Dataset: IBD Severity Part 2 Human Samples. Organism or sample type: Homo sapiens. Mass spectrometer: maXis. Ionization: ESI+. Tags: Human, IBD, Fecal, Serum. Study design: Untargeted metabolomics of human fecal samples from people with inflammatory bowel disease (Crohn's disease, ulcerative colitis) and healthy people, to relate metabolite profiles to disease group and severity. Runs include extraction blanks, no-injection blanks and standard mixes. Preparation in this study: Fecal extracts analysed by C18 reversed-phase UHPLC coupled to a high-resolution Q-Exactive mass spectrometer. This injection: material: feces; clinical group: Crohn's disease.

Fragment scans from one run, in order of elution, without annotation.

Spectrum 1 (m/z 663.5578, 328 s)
73.0288:12 80.0550:14 87.0446:8 89.0604:49 102.0679:18 117.0924:15 124.0808:43 131.0704:7 133.0864:100 134.0910:10 144.0774:25 146.0929:28 155.0974:13 166.0886:21 168.1083:16 175.0950:6 177.1127:58 178.1156:6 188.1041:39 193.1100:12 199.1284:6 206.7781:4 210.1183:14 221.1386:35 232.1303:17 235.7940:5 254.1434:12 265.1440:8 276.1587:4 283.1735:4 285.1578:5 309.1926:8 331.1770:6 526.2836:4 582.3223:4 657.3569:6

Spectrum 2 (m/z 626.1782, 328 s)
89.0599:23 102.0683:19 117.0922:3 124.0809:14 133.0867:40 144.0780:9 146.0953:10 155.0982:3 166.0897:11 168.1073:5 177.1129:27 188.1030:12 199.1231:4 210.1193:5 221.1329:4 232.1317:8 254.1431:6 265.1473:4 569.3138:3 622.0309:6 623.0306:100 624.0330:23

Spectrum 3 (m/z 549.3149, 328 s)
73.0292:16 87.0439:11 89.0611:77 102.0684:64 111.0728:8 117.0867:7 124.0806:35 131.0618:11 133.0866:100 144.0773:49 146.0948:19 149.0876:9 155.1010:25 166.0921:31 168.1084:12 174.0705:7 177.1139:69 188.1043:22 190.1190:7 199.1125:7 203.1017:13 210.1148:32 219.1247:7 221.1138:8 221.1403:33 237.1345:7 241.1245:12 276.1535:7 349.1898:7 393.2146:10 437.2379:13 481.2617:13 485.2679:8 513.2661:8 525.2778:7 527.6224:6

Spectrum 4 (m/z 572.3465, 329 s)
73.0295:22 73.0646:5 80.0551:19 87.0444:12 89.0603:75 90.0642:8 102.0679:47 111.0734:5 117.0914:7 124.0816:46 131.0701:5 133.0860:100 134.0899:8 137.0612:7 143.0660:6 144.0773:25 146.0935:19 149.0887:5 155.0993:5 166.0904:32 168.1088:10 175.0924:12 177.1138:35 178.1138:7 188.1046:23 190.1189:5 191.7697:5 199.1256:6 210.1167:8 221.1385:11 232.1290:7 254.1437:8 265.1588:5 349.1859:7 375.1995:5 569.3229:10

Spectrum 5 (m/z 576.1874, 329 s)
58.0424:6 73.0280:27 80.0537:18 87.0452:9 89.0597:52 102.0691:23 111.0743:6 115.0739:7 124.0806:19 131.0717:7 133.0864:100 134.0908:11 144.0785:25 145.0151:5 146.0932:19 166.0912:10 174.0727:5 175.0861:4 177.1131:20 178.1147:5 188.1038:11 196.0882:5 207.0529:7 210.1177:5 221.1399:21 228.7632:5 232.1378:6 243.1265:6 251.0804:6 265.1630:4 283.1799:6 309.1588:6 393.2076:6 460.2468:5 525.2887:7 569.3113:5

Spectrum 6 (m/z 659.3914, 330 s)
87.0453:4 89.0601:43 102.0682:36 113.0609:4 115.0760:6 117.0921:11 124.0811:28 133.0865:100 134.0916:5 144.0772:21 146.0944:20 155.1003:18 166.0916:24 168.1052:6 175.0946:10 177.1140:43 188.1061:18 190.1189:6 199.0949:5 199.1272:9 210.1179:12 221.1368:19 232.1302:10 235.7924:7 236.1219:4 254.1477:10 265.1651:6 276.1564:10 279.8156:7 309.1884:5 331.1747:5 437.2288:5 450.2411:4 481.2593:8 525.2870:4 657.3625:6

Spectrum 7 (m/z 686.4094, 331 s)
73.0294:11 73.0662:5 80.0539:9 87.0428:8 89.0606:43 102.0685:43 117.0910:14 124.0808:33 131.0721:8 133.0863:100 134.0905:9 144.0782:15 146.0937:22 155.1001:7 159.1072:5 166.0918:26 168.1061:7 177.1119:58 178.1142:6 188.1043:14 190.1185:11 199.1254:12 206.7771:8 210.1189:12 221.1346:19 232.1270:8 235.7948:16 243.1230:6 245.1376:10 254.1422:15 255.7917:5 257.1318:7 263.1411:5 276.1600:5 307.1777:4 505.7855:6

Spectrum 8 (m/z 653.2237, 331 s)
73.0305:6 80.0550:8 87.0447:9 89.0600:45 90.0633:6 99.9885:5 102.0677:29 117.0917:10 124.0809:45 131.0706:7 133.0862:100 144.0783:16 146.0950:16 155.1017:22 166.0907:39 168.1068:10 175.0973:10 177.1133:53 178.1196:5 188.1048:28 199.1263:11 207.7873:5 210.1154:22 212.1365:5 221.1358:18 232.1301:11 235.7925:7 254.1452:10 265.1598:11 276.1554:16 349.1881:5 371.2305:5 393.2125:7 427.2220:5 525.2922:6 613.3437:7

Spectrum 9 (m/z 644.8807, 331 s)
73.0282:8 80.0546:25 87.0446:9 89.0599:62 102.0672:44 115.0759:8 117.0911:9 124.0806:38 131.0719:11 133.0861:100 144.0776:32 146.0958:24 155.0993:24 161.1167:7 166.0907:26 168.1075:15 175.0921:7 177.1130:90 188.1042:24 190.1205:10 199.1260:18 210.1175:19 211.1177:6 221.1375:19 232.1279:12 235.7923:7 243.1505:7 254.1466:16 265.1640:24 270.9013:6 276.1523:10 393.2112:8 419.2196:8 437.2406:6 525.2821:16 613.3364:8

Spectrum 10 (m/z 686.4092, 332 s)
73.0296:12 80.0536:10 87.0452:14 89.0600:67 102.0674:38 117.0903:11 124.0819:26 131.0701:22 133.0853:100 134.0908:10 137.0612:6 144.0782:42 146.0945:37 155.0985:16 166.0918:43 168.1054:9 175.0991:10 177.1139:68 188.1034:22 190.1221:17 199.0975:6 199.1247:16 207.7868:7 210.1175:29 221.1400:33 232.1330:19 237.1384:9 245.1397:6 250.8036:10 251.1155:7 254.1460:19 265.1558:6 276.1562:9 287.1458:8 613.3359:7 657.3684:9

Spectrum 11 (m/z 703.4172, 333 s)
80.0547:6 89.0602:38 102.0688:26 115.0771:5 124.0815:36 133.0869:100 144.0787:19 146.0949:12 155.1008:8 166.0872:11 175.0936:9 177.1126:49 178.1139:7 179.0979:4 188.1043:6 190.1205:13 193.1113:7 199.1257:11 210.1201:11 221.1383:18 232.1315:15 235.7928:8 237.8737:5 243.1532:6 247.1459:4 254.1428:7 265.1654:10 298.1700:5 303.9155:6 309.1694:8 320.1790:6 430.7291:4 601.9764:5 614.3582:5 644.0162:33 645.0277:9

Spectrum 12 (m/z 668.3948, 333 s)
73.0285:13 73.0638:5 80.0555:9 87.0441:14 89.0600:65 102.0677:25 113.0613:4 117.0896:10 124.0808:32 131.0711:9 133.0866:100 134.0877:4 144.0769:17 146.0943:21 149.0858:4 155.0981:11 166.0904:28 168.1108:11 175.0962:6 176.1005:6 177.1124:47 188.1032:26 199.1274:4 207.7925:5 210.1175:15 216.8691:4 219.1253:4 221.1407:11 232.1267:15 243.1477:4 254.1420:15 265.1667:8 331.1711:5 463.2415:5 551.2942:5 595.3219:5

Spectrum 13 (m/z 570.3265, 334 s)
73.0286:29 80.0541:25 87.0444:6 89.0603:74 90.0627:7 102.0679:31 124.0818:37 133.0865:100 137.0632:17 139.0514:11 144.0773:48 146.0928:7 149.0835:6 168.1051:6 177.1119:51 196.0852:9 210.1198:22 232.1353:9 233.0734:16 262.1226:10 262.9235:6 277.0968:7 283.1519:7 294.8285:6 303.1105:6 393.2072:14 406.2148:6 408.8220:7 419.2143:7 437.2403:8 449.2320:7 463.2518:6 525.2851:7 560.8089:6 567.3108:11 570.3202:6

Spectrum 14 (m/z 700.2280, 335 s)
89.0602:34 102.0666:35 124.0818:45 131.0682:18 133.0873:100 134.0922:9 144.0789:22 146.0932:25 155.0975:11 159.1010:8 166.0912:41 175.0977:15 177.1121:57 178.1169:6 188.1049:22 190.1215:12 193.1140:14 199.1268:31 201.1100:12 206.7775:8 210.1162:22 221.1397:12 232.1267:10 235.7925:9 236.1248:8 243.1230:7 254.1442:21 259.8895:10 261.1484:6 309.1726:11 331.1694:8 336.6867:6 349.1794:9 463.9172:7 634.3567:7 644.0152:32

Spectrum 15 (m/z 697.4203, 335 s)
73.0285:6 87.0437:9 89.0598:22 99.9858:6 102.0672:22 124.0802:48 131.0706:8 133.0865:100 144.0763:23 146.0962:16 155.0990:14 165.0784:7 166.0888:22 177.1132:52 179.1024:6 187.0978:10 188.1041:33 190.1214:11 199.1268:12 210.1167:14 221.1373:20 232.1281:15 239.1518:7 243.1463:12 254.1481:14 265.1658:6 270.8934:6 276.1530:16 283.1730:6 287.1508:7 298.1639:7 419.3238:6 537.2958:8 584.3418:6 657.3655:9 693.3723:8

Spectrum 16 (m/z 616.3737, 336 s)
73.0308:10 80.0553:5 87.0460:9 89.0600:61 91.0752:4 102.0681:33 111.0737:5 117.0914:6 124.0810:41 131.0705:6 133.0864:100 134.0881:9 144.0774:37 146.0943:25 155.0986:14 165.0841:6 166.0908:47 168.1092:7 175.0948:9 177.1133:46 188.1048:28 199.0931:4 199.1265:10 210.1137:21 221.1371:15 232.1315:9 235.7921:5 236.1320:6 254.1432:11 276.1541:8 279.8220:5 283.1774:5 300.1513:4 481.2645:6 569.3145:7 613.3449:6

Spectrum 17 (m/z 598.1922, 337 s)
73.0297:30 87.0456:16 89.0601:95 102.0669:29 111.0731:7 117.0908:9 122.0636:7 124.0807:38 133.0866:100 134.0892:7 144.0792:21 146.0940:19 147.0405:6 164.0993:6 166.0898:24 168.1065:11 177.1128:35 178.1158:6 179.0620:6 188.1019:6 189.0463:6 210.1154:11 221.1380:16 232.1301:6 233.0760:7 243.1257:6 254.1473:15 331.1826:6 349.1818:6 393.2068:16 433.9030:8 435.2354:8 437.2266:10 447.2461:8 525.2784:12 555.1791:6

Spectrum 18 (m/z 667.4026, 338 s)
73.0647:10 80.0550:11 87.0475:10 89.0591:94 102.0678:52 117.0906:7 124.0812:27 131.0701:9 133.0864:100 134.0903:10 135.0894:7 144.0776:22 146.0937:51 155.0988:27 166.0914:38 168.1123:6 169.1092:6 175.0904:8 177.1139:57 178.1161:6 188.1037:36 190.1214:7 199.0968:11 199.1227:14 210.1176:12 212.1374:8 221.1417:26 232.1294:12 235.7953:7 254.1447:26 265.1419:13 265.1633:15 281.9076:7 311.2052:6 569.3200:7 622.0253:8

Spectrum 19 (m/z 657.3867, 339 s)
73.0309:6 80.0557:9 87.0429:19 89.0603:63 90.0651:7 102.0683:54 115.0759:6 117.0919:13 124.0815:37 131.0674:10 133.0860:100 144.0770:45 146.0946:34 155.1012:9 166.0906:38 168.1072:12 175.0912:8 177.1137:65 188.1035:28 203.1035:6 208.1220:8 210.1201:19 219.1212:6 221.1364:23 232.1306:25 254.1434:19 265.1450:6 265.1656:11 276.1580:7 281.9087:6 298.1638:9 305.1704:6 349.1855:6 395.2018:8 525.2860:6 613.3394:10

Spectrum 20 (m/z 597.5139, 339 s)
73.0297:9 80.0549:19 87.0438:10 89.0613:44 90.0639:6 102.0681:33 111.0760:6 117.0902:8 122.0648:5 124.0816:46 131.0706:11 133.0861:100 144.0769:32 146.0937:20 155.0990:8 164.0970:5 166.0905:23 168.1073:10 175.0977:9 177.1130:65 188.1042:49 193.1122:9 199.0945:7 209.1078:5 210.1168:15 211.1114:6 221.1397:11 232.1265:9 233.0739:6 235.7915:6 263.1461:5 349.1827:6 383.2009:7 393.2109:7 525.2838:7 569.3101:8

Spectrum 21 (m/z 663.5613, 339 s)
73.0282:7 73.0656:10 80.0545:11 87.0434:13 89.0601:40 102.0679:42 122.0659:8 124.0809:59 131.0690:7 133.0863:100 144.0769:37 146.0942:47 155.0996:14 157.0842:9 166.0900:45 175.0945:7 177.1132:66 178.1161:9 188.1042:11 191.7698:8 192.1022:7 210.1177:19 221.1365:17 232.1321:38 235.7899:6 243.1525:6 245.1490:6 254.1452:13 265.1503:18 276.1549:10 292.9096:8 349.1825:7 395.2197:6 435.2170:9 437.2368:7 656.3467:6

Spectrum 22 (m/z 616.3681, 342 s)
73.0289:9 74.0343:4 80.0553:22 87.0452:15 89.0603:58 102.0680:36 122.0625:4 124.0811:33 131.0709:7 133.0860:100 134.0923:5 144.0773:29 146.0956:25 155.1007:8 166.0910:36 168.1077:12 175.1003:9 177.1123:52 178.1196:7 188.1075:18 190.1209:8 193.1094:8 210.1175:20 212.1337:4 219.7828:6 221.1358:15 232.1306:5 236.1312:7 254.1430:11 265.1626:10 276.1505:6 349.1895:8 393.2086:4 526.2914:4 613.3373:6 614.3438:4

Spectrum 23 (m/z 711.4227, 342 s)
80.0561:10 87.0454:12 89.0597:20 102.0673:13 111.0727:9 117.0887:7 124.0813:27 131.0719:14 133.0854:100 144.0765:6 146.0945:12 155.0989:6 157.0840:6 166.0913:18 168.1070:19 175.0933:10 177.1105:42 188.1042:13 190.1215:17 201.1122:8 206.7793:7 221.1392:24 232.1294:5 254.1360:6 265.1684:6 279.8209:7 280.1540:5 285.1595:5 287.1496:5 309.1957:6 353.2212:6

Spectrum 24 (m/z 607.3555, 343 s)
73.0299:8 80.0564:6 87.0466:18 89.0609:41 102.0675:37 115.0761:4 117.0918:9 124.0812:47 133.0862:100 144.0757:28 146.0706:5 146.0938:22 155.1003:8 166.0920:10 168.1087:15 177.1135:48 188.1042:15 190.1181:5 199.0969:5 199.1242:13 206.7816:6 210.1144:10 219.1113:7 221.1398:22 232.1294:16 235.7937:6 246.1225:4 254.1449:14 265.1443:11 283.1784:5 309.1920:6 360.8623:6 425.7392:5 437.2390:7 569.3076:4 605.8301:5

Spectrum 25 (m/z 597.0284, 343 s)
73.0278:5 73.0655:4 80.0546:13 87.0440:9 89.0608:41 102.0680:43 111.0726:8 124.0816:38 131.0713:7 133.0867:100 134.0886:13 144.0766:21 146.0952:29 155.1024:13 166.0908:17 168.1068:17 177.1137:31 188.1040:29 190.1195:6 210.1165:15 214.1076:5 221.1363:14 232.1306:7 233.0692:5 236.1318:6 250.8076:5 254.1432:12 262.1238:4 265.1477:6 267.7308:4 287.1518:4 317.1592:6 331.1760:5 393.2240:5 427.2258:4 437.2344:8

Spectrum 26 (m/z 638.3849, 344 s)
73.0271:8 80.0534:5 87.0436:12 89.0601:97 102.0684:33 113.0588:8 115.0734:9 117.0903:12 124.0815:24 131.0707:7 133.0867:100 144.0776:44 146.0941:35 155.0985:14 166.0897:28 168.1066:5 175.0961:9 177.1119:67 178.1154:8 179.1070:5 188.1039:24 191.7687:5 210.1181:6 219.1221:7 221.1383:18 225.1158:7 232.1335:12 243.1238:5 254.1380:6 276.1582:9 279.8174:9 287.1435:6 331.1780:5 437.2453:6 572.8869:6 613.3318:13

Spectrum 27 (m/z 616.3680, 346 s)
58.0418:5 73.0285:15 89.0610:42 102.0682:38 113.0585:8 117.0906:9 124.0817:48 131.0749:9 133.0875:100 144.0774:34 146.0948:29 155.0978:12 159.1055:5 166.0900:35 168.1087:9 175.0884:8 177.1131:53 188.1039:29 190.1195:16 206.7744:9 210.1148:18 221.1367:15 232.1302:13 233.1345:5 235.7952:7 243.1570:5 254.1413:13 265.1454:6 276.1534:5 356.9330:6 393.2068:11 439.2316:6 481.2671:8 481.9479:5 582.8237:5 613.3364:7

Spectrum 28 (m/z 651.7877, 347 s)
73.0281:5 73.0646:6 80.0553:14 87.0455:12 88.0458:5 89.0598:41 99.9877:5 102.0670:42 124.0815:25 133.0871:100 134.0904:7 144.0773:18 146.0934:16 155.1014:14 164.0956:6 166.0900:21 168.1058:13 177.1133:37 187.0925:6 188.1072:11 191.8018:5 199.1242:5 207.7900:10 221.1353:12 225.1180:5 235.7992:12 241.1371:7 250.7995:6 254.1428:12 265.1583:6 279.8210:7 287.1588:5 305.1566:6 336.9403:6 481.2592:8 613.3241:6

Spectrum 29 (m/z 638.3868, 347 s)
73.0300:7 87.0434:11 89.0607:74 102.0673:61 111.0731:12 117.0920:10 124.0814:33 131.0737:8 133.0868:100 134.0893:7 144.0775:33 146.0951:19 155.0976:13 166.0896:42 168.1085:9 175.0956:7 177.1138:60 178.1151:8 188.1028:41 199.1258:10 210.1163:18 221.1203:13 222.1448:7 232.1279:9 235.7912:14 236.1245:8 237.9164:8 243.1535:11 254.1455:7 265.1657:14 279.8325:8 298.1704:7 393.2112:7 423.2312:8 528.9692:7 560.3104:7

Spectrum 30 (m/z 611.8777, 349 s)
80.0547:14 87.0438:22 89.0595:69 102.0687:27 117.0907:7 124.0823:35 131.0701:11 133.0861:100 134.0916:16 143.0721:6 144.0780:49 146.0949:37 155.1027:12 166.0923:40 168.1095:14 177.1137:77 188.1057:35 199.1270:10 210.1187:27 212.1341:8 219.1129:7 221.1412:11 232.1304:21 243.1264:6 246.2931:7 254.1389:12 279.8198:12 281.9115:6 289.1802:7 375.1970:9 393.2073:14 437.2386:10 471.2451:8 568.9786:7 569.2899:6 604.8406:6
